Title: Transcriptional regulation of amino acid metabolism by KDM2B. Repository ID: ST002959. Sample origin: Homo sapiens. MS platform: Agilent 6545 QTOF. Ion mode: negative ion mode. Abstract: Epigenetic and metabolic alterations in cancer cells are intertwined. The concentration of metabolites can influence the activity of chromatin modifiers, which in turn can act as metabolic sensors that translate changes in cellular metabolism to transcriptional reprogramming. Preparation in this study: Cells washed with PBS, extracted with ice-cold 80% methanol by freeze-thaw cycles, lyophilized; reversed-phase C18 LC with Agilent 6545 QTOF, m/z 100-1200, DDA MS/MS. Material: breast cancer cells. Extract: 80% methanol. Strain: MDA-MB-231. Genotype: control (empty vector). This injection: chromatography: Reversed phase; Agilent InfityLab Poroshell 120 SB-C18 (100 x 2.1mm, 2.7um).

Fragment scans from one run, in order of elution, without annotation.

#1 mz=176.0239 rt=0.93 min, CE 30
peak_mz,Rel. Int.
72.9918,0.08
75.0076,0.06
100.0070,0.31
101.0037,1.00
118.9648,0.06
131.0151,0.07
132.0339,0.04
133.0296,0.10
145.0289,0.07
146.0259,0.63
146.9594,0.49
174.0093,0.09

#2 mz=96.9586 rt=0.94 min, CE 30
peak_mz,Rel. Int.
78.9575,0.41
79.9557,0.03
96.9584,1.00

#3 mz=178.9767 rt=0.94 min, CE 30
peak_mz,Rel. Int.
58.9932,0.11
90.9970,0.18
101.0036,0.05
134.9864,1.00
150.9525,0.07
178.9771,0.25

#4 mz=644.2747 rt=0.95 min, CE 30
peak_mz,Rel. Int.
219.1096,0.26
244.1054,0.07
261.1318,1.00
262.1353,0.06
318.1198,0.05

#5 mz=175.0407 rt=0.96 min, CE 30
peak_mz,Rel. Int.
100.0076,0.07
101.0034,0.11
118.9647,0.07
146.0259,0.13
146.9593,1.00
175.0413,0.28

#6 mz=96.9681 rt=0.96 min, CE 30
peak_mz,Rel. Int.
71.6178,0.05
78.9575,1.00
79.9557,0.12

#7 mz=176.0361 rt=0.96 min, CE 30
peak_mz,Rel. Int.
61.9868,0.12
100.0079,0.27
101.0036,1.00
118.9650,0.11
131.0140,0.08
133.0298,0.08
145.0286,0.05
146.0258,0.60
146.9593,0.70
147.9631,0.11
174.0070,0.04
176.0347,0.12

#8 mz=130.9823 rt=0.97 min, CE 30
peak_mz,Rel. Int.
57.0280,0.30
57.1840,0.30
70.9018,0.68
98.6417,0.38
102.9879,1.00

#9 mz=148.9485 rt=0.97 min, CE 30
peak_mz,Rel. Int.
79.9815,0.19
104.9588,0.54
113.9283,0.13
120.9537,1.00

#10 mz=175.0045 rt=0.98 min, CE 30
peak_mz,Rel. Int.
101.0035,0.05
118.9647,0.08
146.0257,0.04
146.9593,1.00

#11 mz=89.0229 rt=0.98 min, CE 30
peak_mz,Rel. Int.
59.0125,0.13
60.9916,0.25
72.9917,0.12
89.0225,1.00

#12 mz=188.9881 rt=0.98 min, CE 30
peak_mz,Rel. Int.
114.9876,0.23
142.9830,1.00
143.9839,0.11

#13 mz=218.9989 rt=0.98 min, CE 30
peak_mz,Rel. Int.
114.9875,0.09
142.9830,0.41
170.9774,0.11
172.9926,1.00
173.9939,0.12

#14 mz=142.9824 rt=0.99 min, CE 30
peak_mz,Rel. Int.
58.9219,0.07
70.0444,0.17
108.1017,0.06
114.9875,1.00
115.9881,0.10
142.9830,0.17

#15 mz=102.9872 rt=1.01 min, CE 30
peak_mz,Rel. Int.
57.0333,0.35
59.0121,0.44
63.9645,0.36
74.9921,1.00

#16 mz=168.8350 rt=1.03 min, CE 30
peak_mz,Rel. Int.
100.9834,0.43
153.9989,0.27
168.8347,1.00

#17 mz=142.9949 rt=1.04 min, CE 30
peak_mz,Rel. Int.
70.1596,0.14
75.0074,1.00
114.9875,0.12
122.5374,0.04

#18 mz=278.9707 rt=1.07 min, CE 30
peak_mz,Rel. Int.
75.0075,1.00
112.9846,0.06
142.9960,0.55

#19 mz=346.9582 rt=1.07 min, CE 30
peak_mz,Rel. Int.
75.0075,0.49
112.9839,0.17
142.9944,1.00

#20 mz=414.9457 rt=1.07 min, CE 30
peak_mz,Rel. Int.
75.0075,0.35
112.9838,0.22
142.9944,1.00

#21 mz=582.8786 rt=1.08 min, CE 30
peak_mz,Rel. Int.
112.9837,0.11
158.9780,0.51
174.9556,1.00
226.9659,0.42
242.9448,0.39
310.8680,0.04
378.8555,0.24

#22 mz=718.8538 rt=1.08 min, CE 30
peak_mz,Rel. Int.
112.9837,0.45
142.9943,0.07
158.9779,0.63
174.9556,0.70
180.9715,0.06
226.9658,1.00
227.9682,0.07
242.9444,0.69
248.9589,0.04
294.9542,0.16
310.9304,0.08
378.8542,0.15
446.8480,0.33
514.8323,0.06

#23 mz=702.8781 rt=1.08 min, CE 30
peak_mz,Rel. Int.
112.9838,0.16
142.9944,0.09
158.9780,0.67
159.9791,0.05
226.9660,1.00
227.9682,0.07
294.9536,0.19

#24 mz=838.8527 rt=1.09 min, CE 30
peak_mz,Rel. Int.
112.9837,0.40
142.9960,0.07
158.9780,0.37
180.9716,0.06
226.9659,1.00
227.9682,0.06
248.9621,0.10
294.9536,0.34
362.9453,0.05
412.8828,0.05

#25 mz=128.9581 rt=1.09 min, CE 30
peak_mz,Rel. Int.
61.9871,1.00
62.8695,0.77
69.8950,0.90

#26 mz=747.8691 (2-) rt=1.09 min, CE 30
peak_mz,Rel. Int.
112.9837,1.00
158.9776,0.36
180.9712,0.20
226.9657,0.38
248.9587,0.46
254.9174,0.07
294.9532,0.16
316.9489,0.26
322.9027,0.14
344.8956,0.11
362.9445,0.08
384.9356,0.11
390.8909,0.12
412.8823,0.31
458.8777,0.06
480.8663,0.37
548.8623,0.39
616.8524,0.24

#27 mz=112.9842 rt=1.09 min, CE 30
peak_mz,Rel. Int.
63.3330,0.30
65.0599,0.28
66.2441,0.28
68.9943,1.00
71.2399,0.30
89.2796,0.29

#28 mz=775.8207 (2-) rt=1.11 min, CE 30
peak_mz,Rel. Int.
154.9280,0.22
198.9156,0.21
526.7325,0.22
544.7674,0.34
566.7293,0.29
584.7292,0.23
588.7165,0.52
606.7331,0.23
624.7296,0.25
628.7066,0.60
648.6974,0.30
650.6759,0.59
668.6882,1.00
682.6721,0.23
686.6999,0.24
1200.4373,0.23
1218.4302,0.29
1240.4399,0.20

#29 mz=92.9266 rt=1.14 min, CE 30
peak_mz,Rel. Int.
59.4627,0.01
65.4926,0.01
69.2565,0.01
92.9267,1.00

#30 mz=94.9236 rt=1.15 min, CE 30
peak_mz,Rel. Int.
59.0654,0.01
60.6779,0.01
94.9236,1.00

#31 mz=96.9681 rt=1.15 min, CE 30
peak_mz,Rel. Int.
78.9574,1.00

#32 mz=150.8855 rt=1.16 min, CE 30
peak_mz,Rel. Int.
92.9267,1.00

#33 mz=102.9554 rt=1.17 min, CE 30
peak_mz,Rel. Int.
51.1810,0.25
69.7567,1.00
73.3854,0.26
74.9607,0.81
76.3051,0.25
80.8625,0.24
82.0106,0.25
102.9552,0.62

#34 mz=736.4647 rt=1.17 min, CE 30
peak_mz,Rel. Int.
92.9268,1.00
94.9236,0.71
96.9204,0.09
150.8855,0.14
152.8828,0.15
154.8800,0.05
208.8444,0.09
210.8430,0.12
212.8399,0.05
266.8021,0.19
268.8014,0.43
270.7988,0.25
272.7956,0.05
326.7629,0.09
328.7553,0.07
430.7245,0.05
432.7240,0.05
434.7202,0.05

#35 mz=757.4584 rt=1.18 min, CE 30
peak_mz,Rel. Int.
92.9266,1.00
94.9235,0.68
96.9203,0.11
150.8857,0.12
152.8829,0.09
208.8444,0.06
210.8421,0.10
212.8399,0.05
266.8061,0.09
268.8011,0.18
270.7985,0.10
272.7956,0.06
430.7330,0.05
432.7240,0.07
488.6827,0.07
490.6870,0.05

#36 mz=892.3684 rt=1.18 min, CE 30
peak_mz,Rel. Int.
92.9267,1.00
94.9236,0.58
96.9203,0.11
150.8857,0.10
152.8830,0.09
154.8800,0.04
208.8444,0.05
210.8425,0.04
266.8020,0.06
268.8014,0.09
270.7980,0.09
272.7956,0.04

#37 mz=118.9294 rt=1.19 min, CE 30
peak_mz,Rel. Int.
57.0329,0.13
61.9871,1.00
72.0074,0.34
74.0234,0.30
78.9781,0.14
109.8529,0.14

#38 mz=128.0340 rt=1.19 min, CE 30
peak_mz,Rel. Int.
58.0518,0.03
70.0188,0.02
77.0079,0.02
82.0282,0.03
128.0345,1.00

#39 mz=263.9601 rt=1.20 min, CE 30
peak_mz,Rel. Int.
92.9269,0.06
94.9236,1.00
96.9204,0.09
145.0599,0.19
146.0443,0.14
168.0261,0.35
205.0162,0.04
206.9679,0.05
225.9863,0.20
227.9841,0.18

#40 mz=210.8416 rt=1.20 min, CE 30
peak_mz,Rel. Int.
92.9267,0.95
94.9236,1.00

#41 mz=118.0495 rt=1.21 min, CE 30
peak_mz,Rel. Int.
71.0123,0.17
72.0074,0.69
74.0233,1.00
78.0804,0.09
118.0495,0.30

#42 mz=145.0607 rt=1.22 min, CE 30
peak_mz,Rel. Int.
102.0544,1.00
128.0343,0.63
145.0600,0.06

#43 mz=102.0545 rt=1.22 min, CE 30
peak_mz,Rel. Int.
59.0125,0.05
68.0959,0.03
102.0545,1.00

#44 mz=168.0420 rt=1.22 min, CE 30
peak_mz,Rel. Int.
78.9574,1.00
94.9236,0.06
96.9683,0.07
100.0390,0.10

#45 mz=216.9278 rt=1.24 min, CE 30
peak_mz,Rel. Int.
78.9575,0.31
96.9684,1.00
198.9184,0.10

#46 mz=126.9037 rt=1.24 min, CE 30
peak_mz,Rel. Int.
126.9042,1.00

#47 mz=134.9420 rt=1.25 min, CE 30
peak_mz,Rel. Int.
72.9917,0.13
75.0075,1.00
89.0233,0.06
96.9686,0.27
117.0174,0.10

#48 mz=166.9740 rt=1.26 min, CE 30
peak_mz,Rel. Int.
78.9574,1.00
92.9267,0.05

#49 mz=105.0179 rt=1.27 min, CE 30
peak_mz,Rel. Int.
59.0126,0.14
72.9917,0.55
75.0075,0.11
105.0179,1.00

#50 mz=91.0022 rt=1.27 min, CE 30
peak_mz,Rel. Int.
55.4242,0.19
59.2986,0.19
72.9917,1.00

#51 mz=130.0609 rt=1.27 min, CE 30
peak_mz,Rel. Int.
79.5847,0.12
82.3830,0.11
86.8829,0.12
87.0437,0.14
88.0388,1.00
97.7236,0.33
116.1898,0.10
123.4886,0.11
128.1817,0.13

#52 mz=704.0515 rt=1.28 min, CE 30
peak_mz,Rel. Int.
78.9574,0.18
92.9266,1.00
94.9236,0.72
96.9204,0.14
146.0444,0.08
272.9580,0.12
282.0371,0.35
323.0303,0.15
362.0093,0.18
384.9845,0.51
402.9976,0.11
434.7202,0.12
456.7500,0.09
464.7891,0.10
514.7104,0.08
516.6988,0.09
606.0662,0.46
691.4633,0.09

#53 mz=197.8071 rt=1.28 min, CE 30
peak_mz,Rel. Int.
78.9574,0.10
160.8403,0.27
162.8380,0.75
197.8082,1.00

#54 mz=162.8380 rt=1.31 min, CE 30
peak_mz,Rel. Int.
94.9236,0.06
105.0180,0.07
118.9911,0.02
162.8381,1.00

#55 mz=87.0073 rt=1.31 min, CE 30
peak_mz,Rel. Int.
59.4166,0.40
71.8373,0.57
76.1763,0.39
78.0974,0.40
87.0075,1.00

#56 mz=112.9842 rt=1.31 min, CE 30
peak_mz,Rel. Int.
68.9943,1.00
112.9839,0.05

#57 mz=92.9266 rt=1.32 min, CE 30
peak_mz,Rel. Int.
50.7284,0.01
54.0025,0.01
67.8175,0.02
72.3465,0.02
92.9267,1.00

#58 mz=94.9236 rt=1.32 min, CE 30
peak_mz,Rel. Int.
57.7039,0.01
71.1840,0.03
72.9201,0.01
75.4767,0.01
89.4792,0.01
94.9236,1.00

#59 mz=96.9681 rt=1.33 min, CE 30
peak_mz,Rel. Int.
78.9574,1.00
96.9684,0.20

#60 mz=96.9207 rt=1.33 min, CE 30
peak_mz,Rel. Int.
78.9574,1.00

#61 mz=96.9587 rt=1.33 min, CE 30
peak_mz,Rel. Int.
78.9574,1.00

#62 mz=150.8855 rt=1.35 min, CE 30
peak_mz,Rel. Int.
92.9267,1.00

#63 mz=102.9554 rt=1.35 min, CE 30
peak_mz,Rel. Int.
53.7344,0.11
55.0884,0.14
69.6127,1.00
74.0234,0.13
74.9601,0.15
88.7562,0.11
90.0860,0.11
91.6660,0.12
92.7782,0.13
96.3976,0.10

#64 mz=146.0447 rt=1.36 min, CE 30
peak_mz,Rel. Int.
93.0313,0.06
102.0546,1.00
128.0346,0.62
146.0442,0.38

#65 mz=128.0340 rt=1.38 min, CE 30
peak_mz,Rel. Int.
55.6590,0.20
55.8110,0.17
63.3852,0.18
70.6606,0.70
79.1207,0.18
87.3085,0.22
97.7172,0.31
102.3122,0.21
128.0344,1.00

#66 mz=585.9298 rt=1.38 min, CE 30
peak_mz,Rel. Int.
78.9573,0.18
92.9266,0.10
94.9236,0.05
134.0454,0.14
210.9993,0.10
294.9386,0.10
300.8640,0.04
312.9475,0.05
328.0444,0.05
346.0531,0.16
414.8958,0.19
429.9957,1.00
430.9959,0.05
448.0077,0.11
531.9443,0.14
549.9477,0.16

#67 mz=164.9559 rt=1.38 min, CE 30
peak_mz,Rel. Int.
78.9574,0.14
96.9684,1.00
105.0179,0.07

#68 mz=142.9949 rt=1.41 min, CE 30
peak_mz,Rel. Int.
71.4319,0.65
72.6610,0.36
75.0075,1.00
86.8330,0.32
98.1852,0.32
119.6633,0.35
131.8829,0.37
132.1620,0.37

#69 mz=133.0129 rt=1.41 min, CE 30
peak_mz,Rel. Int.
71.0124,0.44
72.9917,0.09
89.0226,0.07
115.0028,1.00
116.0061,0.06
133.0135,0.39

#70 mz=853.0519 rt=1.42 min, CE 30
peak_mz,Rel. Int.
78.9573,0.11
134.0454,0.26
158.9249,0.27
272.9580,0.05
328.0443,0.35
408.0082,0.16
426.0239,1.00
427.0265,0.07

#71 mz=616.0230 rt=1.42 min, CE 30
peak_mz,Rel. Int.
78.9581,0.08
92.9267,0.06
133.0135,0.04
134.0468,0.04
158.9248,0.04
312.9528,0.11
346.0542,0.06
429.9956,0.14
448.0063,1.00
449.0076,0.09
490.0174,0.29

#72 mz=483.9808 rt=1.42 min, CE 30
peak_mz,Rel. Int.
78.9571,0.24
134.0464,0.08
158.9247,0.25
211.0022,0.06
294.9391,0.09
312.9475,0.69
328.0438,0.06
346.0541,0.28
384.9828,0.04
426.0235,0.09
429.9960,0.44
448.0074,1.00
449.0079,0.08

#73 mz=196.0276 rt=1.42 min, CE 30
peak_mz,Rel. Int.
78.9574,0.02
79.9550,0.01
80.9639,0.01
88.0388,0.01
96.9684,0.01
106.9793,0.02
124.0056,0.11
152.0010,0.12
196.0286,1.00

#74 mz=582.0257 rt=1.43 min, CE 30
peak_mz,Rel. Int.
78.9572,0.25
133.0135,0.07
134.0452,0.21
158.9248,0.16
198.9160,0.08
210.9994,0.06
294.9385,0.08
312.9474,0.66
328.0446,0.19
346.0541,0.41
408.0081,0.07
426.0237,0.39
429.9956,0.39
430.9937,0.05
448.0069,1.00
449.0067,0.13
